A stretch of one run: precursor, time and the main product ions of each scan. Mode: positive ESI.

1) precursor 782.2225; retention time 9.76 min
{"mz_array": [87.0432, 117.0910, 157.1214, 175.1332, 409.2623, 438.7924, 447.2922, 467.3105, 496.3310, 505.3337, 525.3516, 525.8522, 563.3759, 583.3911, 621.4183, 737.5037, 738.5069, 782.2191], "intensity_array": [2554, 2246, 1604, 1858, 2152, 1685, 2300, 1417, 2125, 1698, 2192, 1725, 1831, 1471, 2646, 2847, 2139, 10000]}

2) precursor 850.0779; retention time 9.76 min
{"mz_array": [87.0448, 206.1433, 268.0098, 365.1393, 707.2511, 737.5053, 805.5630, 826.5724, 827.0717, 828.0731, 846.0727, 846.5880, 846.9121, 847.0892, 847.5980, 848.0352, 848.1027, 850.0794], "intensity_array": [642, 592, 441, 504, 441, 580, 567, 668, 819, 453, 529, 718, 1424, 2910, 4536, 466, 1777, 10000]}

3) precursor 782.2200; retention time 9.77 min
{"mz_array": [87.0438, 99.0788, 117.0918, 438.2845, 447.2997, 467.3033, 496.3358, 496.8371, 525.3547, 563.3854, 583.3930, 583.9050, 621.4116, 641.4354, 679.4667, 737.5027, 780.5685, 782.2253], "intensity_array": [2489, 1545, 1481, 1449, 1985, 2832, 1813, 1373, 1223, 1566, 1620, 1470, 1353, 2220, 1685, 1202, 2307, 10000]}

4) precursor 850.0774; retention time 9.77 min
{"mz_array": [81.0292, 117.0915, 157.1200, 273.1833, 777.5176, 798.5650, 805.5383, 826.4827, 826.5772, 827.0704, 827.5743, 828.5850, 846.5914, 847.0995, 847.5975, 847.6719, 848.1029, 850.0759], "intensity_array": [685, 531, 1582, 519, 649, 555, 1027, 661, 1310, 874, 1074, 543, 543, 2893, 3576, 673, 1924, 10000]}

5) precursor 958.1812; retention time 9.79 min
{"mz_array": [87.0440, 101.0941, 175.1340, 447.2949, 505.3382, 563.3791, 679.4545, 681.4714, 737.5011, 853.5826, 936.6408, 937.1341, 955.1708, 955.2022, 955.6834, 955.7402, 956.2073, 958.1868], "intensity_array": [1910, 728, 793, 923, 1078, 1046, 1273, 670, 2040, 695, 962, 897, 741, 721, 884, 799, 806, 10000]}

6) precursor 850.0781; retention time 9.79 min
{"mz_array": [117.0900, 157.1226, 206.1423, 337.1105, 487.6732, 611.9291, 798.0419, 805.5344, 826.5707, 827.0767, 846.5895, 846.6527, 846.9204, 847.0987, 847.2277, 847.5966, 848.1076, 850.0771], "intensity_array": [833, 1100, 709, 586, 421, 463, 453, 936, 822, 987, 658, 442, 720, 1861, 463, 1090, 668, 10000]}

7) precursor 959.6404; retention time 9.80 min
{"mz_array": [87.0430, 175.1342, 447.2963, 563.3829, 621.4208, 679.4614, 737.5047, 795.5460, 853.5914, 854.5892, 936.6425, 937.1472, 937.6432, 956.2023, 957.1689, 957.6663, 958.0714, 959.6441], "intensity_array": [1163, 582, 534, 465, 665, 618, 512, 538, 775, 498, 640, 1272, 465, 498, 3167, 3093, 505, 10000]}

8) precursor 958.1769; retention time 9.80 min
{"mz_array": [87.0434, 99.0824, 101.0985, 117.0902, 233.1725, 505.3372, 563.3665, 621.4165, 679.4585, 737.5000, 795.5484, 853.5924, 911.6352, 936.6411, 937.1390, 937.6369, 954.6826, 958.1836], "intensity_array": [5557, 1477, 1477, 2181, 1572, 1775, 2303, 1544, 1639, 2412, 2344, 2859, 1639, 2303, 2615, 1802, 1680, 10000]}

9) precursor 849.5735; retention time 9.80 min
{"mz_array": [87.0420, 157.1205, 215.1672, 233.1740, 337.0979, 365.1350, 411.2667, 428.2674, 467.9801, 785.5183, 806.0452, 826.5714, 827.0764, 827.5692, 828.5942, 847.0893, 847.6011, 849.5767], "intensity_array": [496, 453, 711, 743, 754, 754, 582, 485, 453, 485, 539, 948, 2069, 711, 507, 2715, 3005, 10000]}

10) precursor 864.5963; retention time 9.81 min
{"mz_array": [81.0318, 99.0780, 206.1370, 337.1051, 365.1341, 389.2546, 525.3473, 817.5654, 860.2444, 860.5728, 860.9047, 861.2530, 861.3364, 861.6131, 861.9432, 862.1275, 862.6246, 864.6000], "intensity_array": [1598, 1102, 1144, 1533, 972, 842, 821, 972, 1382, 3196, 1858, 4060, 929, 1663, 1231, 1923, 2786, 10000]}

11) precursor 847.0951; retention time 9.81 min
{"mz_array": [99.0805, 175.1333, 233.1790, 337.1089, 361.9335, 603.4025, 747.4863, 777.3366, 805.5203, 820.5632, 826.5687, 827.0748, 843.5649, 844.0559, 844.5685, 845.0775, 845.5833, 847.0934], "intensity_array": [2522, 1805, 1661, 1891, 1404, 1548, 1519, 1490, 1691, 1404, 4070, 1633, 10000, 6533, 9829, 5103, 1719, 3208]}

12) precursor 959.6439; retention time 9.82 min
{"mz_array": [87.0431, 117.0895, 175.1324, 203.1281, 233.1713, 447.2939, 563.3758, 621.4186, 679.4567, 738.5078, 853.5871, 936.6414, 937.1428, 937.6454, 955.7006, 957.1660, 957.6674, 959.6412], "intensity_array": [854, 518, 370, 318, 302, 241, 372, 631, 478, 302, 419, 715, 731, 518, 295, 3152, 3550, 10000]}

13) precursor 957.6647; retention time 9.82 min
{"mz_array": [81.0304, 87.0432, 99.0815, 117.0908, 505.3364, 563.3766, 621.4193, 679.4537, 795.5443, 796.5389, 853.5934, 911.6263, 936.6401, 937.1383, 937.6329, 954.6930, 955.1801, 957.6617], "intensity_array": [1905, 8822, 2699, 3305, 1923, 3138, 2378, 1770, 2868, 2040, 2411, 2411, 6442, 7148, 2918, 2665, 2631, 10000]}

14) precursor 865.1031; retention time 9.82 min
{"mz_array": [99.0822, 101.0711, 157.1214, 190.9074, 365.1371, 371.2414, 581.4192, 860.5674, 860.9205, 861.2471, 861.5683, 861.9178, 862.1262, 862.6282, 862.6958, 863.1196, 863.5799, 865.1038], "intensity_array": [1095, 1259, 1041, 1277, 712, 712, 858, 1788, 2281, 3012, 1515, 803, 2609, 5164, 693, 1168, 2628, 10000]}

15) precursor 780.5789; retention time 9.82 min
{"mz_array": [87.0437, 99.0804, 117.0901, 186.1242, 389.2559, 409.2658, 438.2896, 447.2915, 467.3123, 467.8085, 496.3284, 505.3318, 525.3530, 554.3690, 563.3743, 621.4183, 679.4669, 737.5161], "intensity_array": [5181, 5518, 10000, 5405, 5518, 5430, 6406, 8052, 4763, 4902, 6963, 5264, 7798, 5684, 5234, 6240, 5459, 7993]}

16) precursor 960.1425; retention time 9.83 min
{"mz_array": [87.0441, 389.2472, 447.2922, 505.3459, 563.3807, 621.4059, 679.4626, 737.4967, 795.5496, 908.1180, 936.6376, 937.1422, 937.6407, 956.2242, 957.1622, 957.6691, 958.1805, 960.1479], "intensity_array": [886, 268, 273, 249, 235, 286, 299, 203, 216, 255, 572, 791, 367, 212, 2350, 3262, 3155, 10000]}

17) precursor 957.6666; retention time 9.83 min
{"mz_array": [81.0303, 87.0444, 117.0901, 175.1325, 203.1287, 291.2191, 447.2870, 563.3781, 621.4410, 737.5001, 795.5413, 853.5692, 936.6415, 937.1349, 937.6390, 954.6812, 955.6937, 957.6677], "intensity_array": [1256, 4860, 1000, 1035, 1907, 930, 1000, 1779, 1116, 1674, 1710, 1175, 3301, 3104, 2129, 1221, 1803, 10000]}

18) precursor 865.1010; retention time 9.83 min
{"mz_array": [157.1223, 235.1670, 293.7036, 337.1084, 365.1316, 582.4309, 783.5450, 783.8895, 784.2134, 784.5773, 860.9231, 861.2587, 861.6090, 862.1230, 862.6248, 863.1069, 863.5845, 865.0993], "intensity_array": [1121, 783, 535, 561, 887, 639, 639, 626, 665, 587, 1904, 1526, 1330, 1396, 2061, 757, 2009, 10000]}

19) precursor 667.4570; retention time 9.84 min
{"mz_array": [87.0423, 101.0704, 175.1270, 234.1868, 251.0474, 282.2823, 283.2948, 286.8606, 337.1193, 475.2973, 505.3389, 646.4397, 647.4507, 648.4700, 664.4802, 665.5687, 665.7762, 667.4578], "intensity_array": [1823, 938, 1068, 938, 1432, 1198, 1042, 1016, 938, 1172, 1068, 1042, 1120, 1172, 1120, 1120, 1094, 10000]}

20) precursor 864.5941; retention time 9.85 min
{"mz_array": [117.0890, 157.1214, 337.1102, 365.1354, 692.6341, 783.5456, 845.2588, 860.1640, 860.2577, 860.5797, 860.9087, 861.2532, 861.5815, 861.9351, 862.1279, 862.2915, 862.6154, 864.6011], "intensity_array": [604, 1083, 451, 441, 527, 441, 451, 441, 623, 2004, 2493, 1697, 1055, 460, 796, 441, 1495, 10000]}

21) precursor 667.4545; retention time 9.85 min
{"mz_array": [81.0309, 87.0454, 117.0887, 175.1343, 258.1820, 261.1692, 264.2620, 323.9099, 329.2025, 351.7346, 365.1385, 630.6199, 652.6326, 664.4813, 665.1274, 665.4612, 665.5721, 667.4567], "intensity_array": [1751, 1127, 2279, 1823, 1175, 936, 1031, 1607, 1127, 960, 1056, 1008, 1583, 2087, 936, 2111, 1512, 10000]}

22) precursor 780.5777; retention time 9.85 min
{"mz_array": [99.0797, 117.0903, 233.1728, 247.8306, 305.8745, 325.2206, 380.2459, 389.2590, 438.2883, 447.2928, 467.3097, 496.3264, 496.8390, 505.3338, 525.3524, 554.3615, 641.4402, 737.4982], "intensity_array": [4365, 7881, 5112, 5239, 6831, 3792, 4238, 4314, 5610, 5210, 5737, 6782, 4514, 6685, 10000, 9229, 4338, 6011]}

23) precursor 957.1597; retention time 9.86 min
{"mz_array": [87.0440, 117.0876, 157.1235, 203.1277, 447.2872, 475.2857, 505.3293, 533.3331, 737.4879, 913.6262, 936.6359, 937.1400, 937.6345, 938.1356, 939.6393, 954.6878, 955.1921, 957.1600], "intensity_array": [4143, 1890, 1127, 1277, 751, 764, 1251, 839, 714, 814, 3804, 3030, 2290, 1277, 876, 826, 1039, 10000]}

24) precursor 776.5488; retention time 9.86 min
{"mz_array": [81.0312, 99.0806, 101.0961, 117.0904, 157.1240, 175.1330, 233.1747, 325.2237, 389.2518, 409.2697, 438.2882, 447.2893, 467.3019, 496.3288, 525.3521, 563.3866, 679.4619, 737.5067], "intensity_array": [5176, 6719, 5112, 8423, 6333, 8071, 4631, 6045, 4983, 6816, 8555, 5596, 6465, 6753, 10000, 4790, 6851, 7427]}

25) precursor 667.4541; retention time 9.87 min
{"mz_array": [81.0315, 87.0454, 117.0913, 175.1306, 186.1240, 267.1821, 282.2826, 284.8227, 286.8613, 302.2083, 365.1327, 652.6244, 660.4832, 664.4457, 665.4658, 665.5848, 665.8168, 667.4584], "intensity_array": [1473, 454, 887, 833, 634, 707, 714, 440, 580, 480, 553, 707, 447, 634, 507, 474, 607, 10000]}

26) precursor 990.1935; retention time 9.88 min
{"mz_array": [302.7170, 365.1369, 387.2458, 574.5009, 582.8896, 680.4416, 795.5460, 858.8790, 903.1055, 959.6459, 960.6497, 986.1923, 987.1976, 987.2495, 987.7148, 988.2216, 988.6731, 990.1937], "intensity_array": [402, 345, 457, 392, 374, 429, 336, 336, 392, 980, 374, 663, 1093, 495, 1102, 747, 2698, 10000]}

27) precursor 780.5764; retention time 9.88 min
{"mz_array": [117.0909, 233.1739, 325.2216, 389.2492, 409.2622, 438.2870, 447.3034, 467.3116, 467.8169, 496.3308, 496.8335, 505.3347, 554.3729, 554.8755, 563.3779, 621.4238, 679.4625, 737.5059], "intensity_array": [7021, 5957, 6045, 6343, 6401, 8555, 7554, 10000, 4985, 10000, 7524, 6108, 8760, 5723, 6138, 6108, 6548, 7080]}

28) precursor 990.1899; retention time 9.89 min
{"mz_array": [337.1035, 505.3338, 679.4656, 737.4990, 772.0224, 890.3693, 959.6478, 960.1353, 961.1766, 986.1960, 986.7086, 987.0809, 987.2026, 987.7245, 988.2105, 988.5195, 988.6838, 990.1923], "intensity_array": [667, 374, 317, 342, 399, 342, 431, 415, 480, 789, 472, 350, 1212, 1562, 643, 439, 4036, 10000]}

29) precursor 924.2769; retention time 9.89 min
{"mz_array": [225.0418, 267.0012, 285.0092, 299.0628, 300.0712, 355.0697, 357.0722, 359.0329, 371.1028, 372.1143, 373.0907, 429.0920, 445.1227, 677.9758, 919.6450, 921.6283, 921.8867, 922.0102], "intensity_array": [770, 959, 1324, 1405, 959, 2135, 851, 878, 1487, 1068, 730, 1149, 2920, 1054, 1392, 1703, 797, 10000]}

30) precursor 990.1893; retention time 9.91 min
{"mz_array": [87.0443, 175.1345, 283.2701, 337.1065, 679.4490, 738.5258, 795.5513, 960.6741, 986.1835, 986.4367, 986.6710, 987.2047, 987.6487, 987.7065, 988.1717, 988.2255, 988.6870, 990.1896], "intensity_array": [662, 319, 270, 270, 294, 294, 239, 258, 282, 245, 331, 1515, 521, 1385, 368, 564, 2961, 10000]}

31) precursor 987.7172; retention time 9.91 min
{"mz_array": [81.0312, 115.0809, 117.0903, 157.1256, 175.1315, 233.1753, 389.2809, 447.2925, 622.3921, 679.4543, 703.4288, 823.5497, 853.5982, 957.1981, 985.7113, 985.7906, 986.2062, 987.7189], "intensity_array": [2241, 1595, 3061, 2199, 3061, 1810, 2586, 1466, 1466, 1940, 1466, 1638, 2458, 1682, 2630, 1595, 3019, 10000]}

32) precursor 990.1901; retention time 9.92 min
{"mz_array": [87.0449, 117.0907, 175.1343, 244.1734, 337.1157, 389.2635, 795.5549, 902.6114, 960.6428, 966.1638, 986.2051, 986.7087, 987.2076, 987.7150, 988.2167, 988.3952, 988.6799, 990.1903], "intensity_array": [288, 466, 420, 260, 425, 235, 194, 218, 198, 268, 515, 800, 1999, 2555, 1042, 198, 1851, 10000]}

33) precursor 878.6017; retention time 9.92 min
{"mz_array": [291.2319, 322.2165, 323.0477, 337.1017, 532.3466, 808.6246, 855.6047, 856.0831, 856.6064, 858.0706, 860.9120, 860.9675, 874.1217, 874.6007, 875.1095, 876.1133, 876.6329, 878.6026], "intensity_array": [849, 941, 803, 826, 871, 895, 1032, 1376, 803, 963, 918, 1353, 1399, 1674, 1261, 1927, 4587, 10000]}

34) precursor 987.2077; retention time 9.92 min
{"mz_array": [117.0909, 175.1326, 337.1084, 338.1066, 505.3410, 563.3904, 662.4846, 783.8730, 797.5768, 823.5239, 824.9250, 853.5886, 902.6035, 909.6243, 965.6786, 983.6867, 984.7404, 987.2173], "intensity_array": [4741, 2194, 1613, 1484, 1548, 2258, 1322, 2129, 1613, 1420, 1355, 2000, 1646, 1613, 1516, 1936, 1613, 10000]}

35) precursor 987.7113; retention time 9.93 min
{"mz_array": [87.0430, 117.0916, 331.2253, 337.1125, 447.2746, 661.4551, 679.4610, 738.5063, 795.5569, 853.5815, 901.5742, 902.6218, 966.1583, 966.6653, 982.3410, 984.7639, 986.1642, 987.7122], "intensity_array": [3845, 1923, 1126, 2335, 1621, 1154, 1703, 1318, 1428, 1208, 1263, 1126, 1676, 1593, 1154, 1511, 1923, 10000]}

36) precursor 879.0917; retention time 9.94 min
{"mz_array": [186.1221, 337.1073, 365.2045, 386.2295, 597.4000, 771.5222, 792.0480, 826.1877, 839.1801, 855.5942, 856.0804, 860.9167, 875.2457, 875.7405, 876.1345, 876.6198, 877.1083, 879.0976], "intensity_array": [789, 804, 516, 531, 501, 562, 501, 577, 577, 1548, 971, 698, 592, 531, 2336, 2595, 1002, 10000]}

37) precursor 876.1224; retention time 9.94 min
{"mz_array": [117.0921, 217.1056, 265.1822, 295.2092, 337.1022, 422.2507, 850.0811, 851.0847, 855.6053, 856.5870, 858.0825, 872.5083, 872.5845, 873.0847, 873.5914, 874.1033, 874.5790, 876.1206], "intensity_array": [1256, 1096, 1027, 936, 1576, 1073, 1141, 1986, 1963, 1050, 1210, 2054, 6528, 10000, 5000, 4429, 2032, 2900]}

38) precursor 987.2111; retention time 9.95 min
{"mz_array": [87.0435, 117.0895, 175.1334, 233.1752, 244.1602, 337.1031, 505.3485, 506.3289, 563.3729, 621.4222, 735.4942, 737.5092, 795.5529, 901.5938, 966.1580, 984.7104, 985.2574, 987.2075], "intensity_array": [1388, 1240, 890, 1064, 714, 930, 836, 687, 660, 890, 822, 1320, 876, 808, 1509, 822, 943, 10000]}

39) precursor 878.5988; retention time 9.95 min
{"mz_array": [99.0790, 157.1250, 175.1306, 333.2176, 337.1038, 343.7701, 650.4738, 825.2551, 855.6121, 856.0969, 856.5956, 857.1152, 874.6277, 875.1033, 875.6617, 876.1166, 876.6175, 878.5963], "intensity_array": [1081, 759, 528, 515, 759, 540, 540, 656, 811, 1274, 721, 553, 540, 618, 592, 1479, 2561, 10000]}

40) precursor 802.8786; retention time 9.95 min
{"mz_array": [87.0436, 99.0799, 186.1247, 233.1790, 267.1754, 337.1074, 437.7791, 545.3880, 668.4349, 783.5379, 783.8624, 784.2154, 784.8874, 800.5701, 800.8918, 801.2151, 801.3205, 802.8880], "intensity_array": [3198, 1975, 1693, 1630, 1536, 1756, 1317, 1630, 1944, 5958, 2727, 2477, 1756, 4672, 2790, 4515, 1630, 10000]}

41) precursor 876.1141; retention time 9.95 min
{"mz_array": [99.0831, 101.0743, 157.1244, 175.1290, 337.1040, 487.3273, 827.5571, 855.5956, 857.0575, 872.5774, 872.6880, 873.0821, 873.5081, 873.6039, 873.7151, 874.0959, 874.6075, 876.1246], "intensity_array": [3013, 1637, 1813, 1462, 1287, 1316, 1287, 1462, 1492, 10000, 1492, 7720, 1345, 6870, 1287, 4299, 4824, 5381]}

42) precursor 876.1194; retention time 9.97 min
{"mz_array": [99.0830, 117.0905, 175.1299, 395.0635, 803.2680, 849.6010, 855.5984, 856.0867, 856.5790, 856.6342, 857.5596, 872.5825, 872.7853, 873.0865, 873.5959, 874.1025, 874.5986, 876.1130], "intensity_array": [1024, 1093, 1442, 1279, 1116, 977, 2023, 1209, 953, 1024, 1209, 7793, 1070, 10000, 5254, 6440, 4070, 3210]}

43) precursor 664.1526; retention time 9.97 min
{"mz_array": [81.0311, 87.0444, 99.0808, 117.0904, 157.1214, 175.1337, 186.1243, 215.1454, 229.1408, 247.8287, 248.1654, 267.1805, 302.7158, 371.2387, 447.2950, 467.3037, 563.3732, 621.4185], "intensity_array": [4331, 3120, 3345, 10000, 3408, 5225, 7134, 7866, 3184, 6655, 3821, 3472, 4236, 3694, 4968, 3345, 4458, 5381]}

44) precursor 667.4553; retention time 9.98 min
{"mz_array": [81.0305, 87.0446, 99.0814, 117.0916, 175.1328, 186.1219, 215.1461, 233.1692, 244.1698, 247.8306, 302.2073, 325.2160, 380.2462, 389.2523, 563.3752, 665.4644, 665.8072, 667.4559], "intensity_array": [342, 264, 230, 325, 297, 395, 205, 218, 332, 266, 233, 230, 237, 213, 253, 286, 464, 10000]}

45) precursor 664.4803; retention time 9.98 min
{"mz_array": [81.0305, 99.0818, 117.0919, 175.1330, 186.1284, 215.1455, 229.1460, 233.1737, 247.8302, 267.1737, 286.8584, 305.8721, 325.2147, 389.2477, 447.2941, 467.3065, 467.8116, 563.3898], "intensity_array": [8706, 5420, 5278, 6016, 4824, 10000, 4021, 7729, 6187, 6646, 5942, 7446, 4966, 8462, 6572, 6436, 3811, 4719]}

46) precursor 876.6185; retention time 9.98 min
{"mz_array": [117.0895, 337.1099, 343.2607, 797.7140, 827.0618, 849.5746, 855.5900, 856.0856, 872.5656, 872.6260, 872.9633, 873.0904, 873.4840, 873.5967, 874.1029, 874.6011, 874.9544, 876.6183], "intensity_array": [980, 1340, 880, 820, 820, 800, 1500, 2419, 2759, 2080, 1000, 4619, 1180, 4241, 10000, 2321, 800, 4460]}

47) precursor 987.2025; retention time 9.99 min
{"mz_array": [87.0418, 117.0934, 203.1291, 255.1574, 447.2893, 505.3400, 563.3809, 621.4090, 679.4617, 737.5115, 795.5528, 823.5300, 902.1016, 911.6359, 965.6545, 966.1546, 983.7118, 987.2024], "intensity_array": [4492, 1971, 1406, 1305, 1434, 2333, 942, 971, 1986, 2463, 2014, 870, 1333, 1188, 2666, 2913, 1406, 10000]}

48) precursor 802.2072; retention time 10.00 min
{"mz_array": [87.0424, 157.1031, 175.1321, 233.1757, 247.8367, 287.1801, 337.1102, 446.2898, 467.3029, 699.4817, 783.8753, 784.2157, 799.5499, 799.6084, 799.9147, 800.0120, 800.5519, 802.2083], "intensity_array": [1961, 1157, 1373, 1000, 1039, 1295, 961, 863, 980, 882, 2412, 1902, 2040, 1706, 980, 882, 5000, 10000]}

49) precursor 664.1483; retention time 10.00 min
{"mz_array": [81.0308, 87.0443, 99.0790, 101.0951, 117.0911, 175.1322, 215.1459, 233.1770, 247.8288, 273.1871, 325.2182, 331.2280, 389.2522, 409.2697, 447.2855, 563.3828, 621.4153, 661.4684], "intensity_array": [5879, 7510, 5317, 4785, 10000, 6743, 7012, 5283, 4551, 6348, 8208, 5679, 6113, 4751, 5483, 4319, 7109, 4385]}

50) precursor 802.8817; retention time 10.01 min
{"mz_array": [87.0424, 117.0845, 233.1756, 257.8304, 313.1996, 345.2245, 771.5037, 777.5137, 783.5454, 783.8772, 784.2144, 799.5109, 800.0212, 800.5190, 800.5787, 800.8798, 801.2225, 802.8790], "intensity_array": [2615, 1111, 1846, 1009, 974, 1111, 1111, 906, 1197, 1761, 2854, 1761, 1300, 1231, 2222, 5096, 3813, 10000]}

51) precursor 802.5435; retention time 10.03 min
{"mz_array": [87.0443, 117.0909, 175.1304, 214.1632, 229.1405, 481.3093, 584.1042, 720.8051, 783.5336, 783.8721, 784.2005, 784.8976, 799.5328, 800.4696, 800.5592, 800.6367, 800.8876, 802.5418], "intensity_array": [2537, 715, 931, 675, 891, 675, 877, 728, 769, 2847, 1080, 715, 1053, 702, 3521, 728, 4654, 10000]}

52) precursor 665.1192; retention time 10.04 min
{"mz_array": [81.0310, 87.0439, 117.0910, 175.1327, 215.1448, 233.1788, 247.8300, 267.1778, 305.8724, 306.2077, 363.9133, 389.2487, 447.3009, 467.3110, 505.3356, 563.3774, 621.4204, 663.4548], "intensity_array": [5879, 7729, 6655, 9966, 7695, 5615, 5552, 5356, 3701, 3733, 5000, 4675, 4644, 5454, 4026, 3928, 10000, 3669]}

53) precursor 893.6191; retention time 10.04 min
{"mz_array": [115.0714, 213.1074, 252.9733, 266.2020, 276.8603, 337.1107, 633.2024, 784.8316, 802.8873, 811.9212, 830.4736, 841.5804, 841.8641, 862.9913, 890.3609, 891.1640, 891.6405, 893.6142], "intensity_array": [647, 667, 627, 667, 902, 1157, 647, 647, 941, 745, 863, 863, 686, 883, 726, 2883, 2373, 10000]}

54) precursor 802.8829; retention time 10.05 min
{"mz_array": [87.0430, 117.0891, 438.2927, 467.3051, 468.3160, 649.4001, 684.4474, 783.5355, 783.8792, 784.2177, 784.5539, 799.2365, 799.5509, 800.0313, 800.5668, 800.8885, 801.2266, 802.8820], "intensity_array": [992, 653, 679, 692, 1123, 705, 757, 1332, 1227, 1932, 783, 1045, 1319, 783, 3055, 3120, 5352, 10000]}

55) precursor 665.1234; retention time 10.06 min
{"mz_array": [87.0447, 117.0900, 175.1296, 186.1230, 244.1663, 247.8295, 248.1694, 267.1779, 302.2078, 305.8748, 325.2199, 438.2897, 447.2895, 467.3027, 496.3329, 621.4234, 663.4689, 665.1306], "intensity_array": [4949, 6909, 4006, 3770, 3848, 3979, 4084, 8325, 3770, 6074, 7197, 10000, 7539, 4817, 4790, 5024, 4580, 6309]}

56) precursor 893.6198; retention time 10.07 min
{"mz_array": [81.0336, 258.0917, 337.1115, 369.1078, 371.2364, 412.8160, 438.3108, 476.8495, 482.4158, 525.4287, 783.5383, 784.2355, 809.5694, 841.5970, 891.1501, 891.6442, 891.7427, 893.6199], "intensity_array": [648, 724, 1200, 667, 667, 743, 685, 781, 781, 724, 819, 743, 724, 1162, 2876, 1809, 781, 10000]}

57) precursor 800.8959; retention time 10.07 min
{"mz_array": [87.0460, 157.1227, 226.9452, 229.1415, 233.1554, 389.2478, 437.7819, 438.2841, 533.3360, 565.4127, 633.4262, 783.0268, 784.2143, 784.5397, 796.5479, 798.8963, 799.2300, 800.8936], "intensity_array": [5072, 3014, 4266, 3090, 2941, 2941, 4118, 4705, 3090, 5442, 3234, 3162, 5072, 3162, 3234, 8306, 4780, 10000]}

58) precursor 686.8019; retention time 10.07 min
{"mz_array": [157.1235, 306.9036, 325.2310, 337.1062, 383.2344, 413.2382, 481.3172, 633.0842, 643.4393, 661.4529, 667.4471, 667.7850, 668.1307, 677.1505, 684.4915, 684.9596, 685.1514, 686.7964], "intensity_array": [1552, 1155, 1188, 1552, 1419, 1188, 1386, 1288, 1485, 1485, 4190, 3366, 2740, 1518, 2013, 1518, 1485, 10000]}

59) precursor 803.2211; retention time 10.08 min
{"mz_array": [87.0434, 117.0923, 200.1225, 215.1490, 229.1425, 267.1839, 467.8099, 505.3445, 621.4155, 661.4446, 783.5499, 784.2201, 799.2310, 800.5603, 800.8932, 801.2311, 801.5597, 803.2163], "intensity_array": [1128, 1616, 577, 648, 568, 533, 560, 684, 551, 879, 1057, 1110, 1012, 3268, 4032, 3615, 2141, 10000]}

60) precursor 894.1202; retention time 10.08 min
{"mz_array": [157.1218, 175.0007, 337.1083, 443.5280, 783.5394, 783.8644, 788.4883, 841.5132, 841.5733, 856.9944, 873.1111, 890.6469, 891.1617, 891.6414, 891.7075, 892.1445, 892.6113, 894.1176], "intensity_array": [706, 621, 748, 537, 692, 522, 508, 777, 522, 664, 537, 508, 819, 1921, 579, 1526, 876, 10000]}

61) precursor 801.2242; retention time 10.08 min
{"mz_array": [87.0439, 117.0909, 159.1383, 325.2212, 344.8979, 389.2556, 417.2439, 452.2831, 641.4377, 783.1763, 783.5410, 783.8747, 792.1632, 798.5361, 798.9131, 799.2347, 799.5813, 801.2200], "intensity_array": [7072, 3400, 4218, 4354, 4286, 3741, 6800, 4760, 4081, 3877, 3264, 4490, 3332, 3536, 4760, 3672, 10000, 9521]}

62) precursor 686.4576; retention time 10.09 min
{"mz_array": [87.0440, 175.1327, 188.9055, 448.3140, 563.3621, 655.6509, 667.1064, 667.4511, 667.7828, 668.1122, 668.8049, 672.8499, 679.4801, 683.1237, 683.4122, 684.4877, 684.8104, 686.4496], "intensity_array": [1693, 1723, 1661, 1567, 1441, 1316, 1661, 3666, 2382, 3259, 1254, 1316, 2320, 1410, 1911, 2163, 1881, 10000]}

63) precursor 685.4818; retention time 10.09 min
{"mz_array": [90.9757, 101.0686, 175.1323, 215.1488, 233.1727, 244.1710, 286.8567, 358.8136, 363.3917, 365.1312, 459.9489, 522.9095, 613.1271, 666.0303, 667.4625, 667.6440, 682.2004, 683.4351], "intensity_array": [5496, 5496, 6045, 6263, 4836, 6155, 3955, 4946, 5934, 4836, 3955, 4176, 4176, 4287, 10000, 4066, 4176, 7033]}

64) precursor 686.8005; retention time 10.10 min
{"mz_array": [81.0303, 117.0880, 175.1382, 215.1438, 229.1409, 273.1810, 286.8627, 305.8737, 358.2838, 389.2642, 389.9409, 667.4583, 667.7916, 668.1279, 668.4572, 684.4771, 685.1412, 686.7969], "intensity_array": [1058, 733, 950, 1238, 661, 997, 1046, 1033, 589, 1058, 649, 1431, 1262, 1238, 589, 661, 1130, 10000]}

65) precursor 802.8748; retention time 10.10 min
{"mz_array": [87.0433, 258.1629, 305.8732, 337.1059, 467.3040, 554.3792, 621.3568, 775.9119, 783.5187, 783.8629, 797.4319, 799.2322, 799.5632, 800.2241, 800.5534, 800.8879, 801.2277, 802.8797], "intensity_array": [903, 386, 393, 510, 406, 331, 358, 345, 703, 1331, 324, 317, 641, 386, 2198, 2426, 2764, 10000]}

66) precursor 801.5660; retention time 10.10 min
{"mz_array": [87.0427, 200.1184, 229.1333, 233.1717, 258.1662, 488.3471, 525.8479, 679.4599, 744.8604, 783.5302, 783.8851, 795.5468, 798.8985, 799.2234, 799.5347, 799.5714, 799.9083, 801.5577], "intensity_array": [6227, 3196, 2407, 2822, 2656, 2739, 2324, 2199, 2656, 3486, 2199, 2324, 2282, 3486, 2864, 2282, 2781, 10000]}

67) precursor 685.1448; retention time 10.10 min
{"mz_array": [81.0300, 87.0415, 101.0682, 115.0754, 117.0904, 233.1723, 244.1725, 262.1628, 311.6964, 344.9114, 365.1377, 367.1329, 661.6859, 681.5822, 682.9755, 683.1535, 683.4437, 683.5353], "intensity_array": [9245, 6667, 6515, 10000, 8793, 7426, 8793, 7730, 6667, 8030, 7122, 7578, 7882, 6367, 8030, 6667, 6970, 6515]}

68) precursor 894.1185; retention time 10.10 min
{"mz_array": [99.0775, 117.0874, 157.1220, 365.1416, 523.0568, 644.4256, 757.5513, 783.5366, 814.4975, 814.5359, 851.5729, 873.0690, 891.0834, 891.1545, 891.6357, 891.7037, 892.0823, 894.1255], "intensity_array": [633, 724, 814, 669, 615, 615, 651, 561, 615, 922, 633, 633, 796, 2967, 1103, 615, 724, 10000]}

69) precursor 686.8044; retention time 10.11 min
{"mz_array": [87.0427, 99.0804, 117.0891, 185.1137, 186.1241, 215.1443, 233.1767, 244.1656, 325.2289, 359.2082, 584.3817, 667.7920, 683.4584, 683.9462, 684.4693, 684.8195, 685.1493, 686.8023], "intensity_array": [509, 469, 800, 533, 647, 784, 614, 566, 380, 477, 453, 404, 550, 558, 590, 582, 978, 10000]}

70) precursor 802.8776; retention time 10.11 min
{"mz_array": [81.0299, 87.0440, 157.1246, 200.1171, 233.1729, 325.2144, 495.8287, 505.3341, 525.3531, 564.3647, 783.5318, 783.8703, 795.5401, 798.8859, 800.5488, 800.8884, 801.2329, 802.8812], "intensity_array": [508, 1542, 776, 480, 647, 609, 665, 545, 647, 517, 896, 914, 887, 554, 2346, 3952, 3814, 10000]}

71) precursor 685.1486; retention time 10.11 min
{"mz_array": [81.0300, 87.0453, 175.1374, 233.1768, 244.1644, 273.1822, 284.1987, 305.2007, 337.0990, 342.2147, 407.2508, 418.2895, 446.2903, 614.0620, 619.3928, 682.1368, 683.4419, 685.1483], "intensity_array": [5264, 9583, 5264, 4842, 6633, 10000, 4316, 4631, 5366, 6841, 6633, 4736, 4527, 4420, 5366, 4209, 7157, 9898]}

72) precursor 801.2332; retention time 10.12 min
{"mz_array": [81.0305, 87.0440, 99.0806, 117.0911, 203.1255, 226.9497, 233.1743, 258.1571, 267.1757, 325.2225, 365.1345, 554.3843, 699.9911, 794.5859, 798.9092, 799.2368, 799.5439, 801.2219], "intensity_array": [5237, 4760, 2799, 4560, 2559, 2400, 2838, 2400, 2559, 2880, 2280, 2359, 2280, 2480, 5282, 4000, 2920, 10000]}

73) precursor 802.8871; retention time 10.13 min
{"mz_array": [81.0309, 87.0435, 99.0803, 101.0948, 175.1327, 203.1231, 305.8765, 337.1081, 475.2936, 783.8622, 784.5472, 799.2280, 799.5778, 800.2321, 800.5566, 800.8930, 801.2241, 802.8827], "intensity_array": [396, 1082, 523, 538, 452, 376, 437, 620, 488, 472, 554, 376, 569, 432, 2920, 2803, 3494, 10000]}

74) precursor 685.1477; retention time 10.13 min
{"mz_array": [115.0752, 117.0912, 175.1341, 186.1222, 215.1436, 247.1597, 247.8308, 301.7062, 302.2203, 366.1396, 487.3185, 621.4309, 642.4742, 661.4423, 667.4635, 683.4415, 685.1530], "intensity_array": [2420, 10000, 5699, 3817, 5538, 2580, 3280, 2903, 2580, 3870, 2311, 6504, 2366, 2634, 2796, 3225, 6828]}

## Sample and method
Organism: Homo sapiens
Mass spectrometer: maXis
Preparation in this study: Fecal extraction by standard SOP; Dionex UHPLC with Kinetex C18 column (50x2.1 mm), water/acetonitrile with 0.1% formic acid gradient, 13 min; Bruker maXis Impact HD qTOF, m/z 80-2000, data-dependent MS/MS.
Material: feces
Dataset: Danone fermentation study
Accession: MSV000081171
